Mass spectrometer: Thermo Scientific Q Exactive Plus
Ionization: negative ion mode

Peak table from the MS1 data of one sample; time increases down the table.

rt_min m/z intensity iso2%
18.03 321.210 1.4e5 -
18.03 495.279 1.1e5 -
18.03 353.200 1.0e5 -
18.03 507.315 9.6e4 -
18.03 122.976 9.5e4 -
18.03 287.008 9.5e4 -
18.04 187.942 6.7e5 -
18.04 714.508 5.7e5 16
18.04 170.944 4.9e5 -
18.04 794.532 4.5e5 -
18.04 308.916 4.4e5 -
18.04 141.968 3.6e5 -
18.04 297.153 3.4e5 -
18.04 240.929 3.4e5 -
18.04 345.930 3.4e5 -
18.04 232.931 3.3e5 -
18.04 277.943 3.0e5 -
18.04 493.335 2.6e5 -
18.04 509.290 2.6e5 -
18.04 740.523 2.6e5 -
18.04 230.900 2.3e5 -
18.04 462.268 2.3e5 -
18.04 574.451 2.3e5 -
18.04 108.007 2.1e5 -
18.04 229.937 1.7e5 -
18.04 764.573 1.4e5 -
18.04 762.557 1.3e5 -
18.04 778.537 1.3e5 -
18.04 289.891 1.2e5 -
18.04 270.943 1.2e5 -
18.04 447.252 1.1e5 -
18.04 906.686 1.0e5 -
18.04 435.252 1.0e5 -
18.04 760.541 1.0e5 -
18.04 483.316 9.5e4 -
18.04 333.135 9.5e4 -
18.04 721.502 9.4e4 -
18.04 922.682 9.2e4 -
18.04 878.654 9.2e4 -
18.04 736.519 9.1e4 -
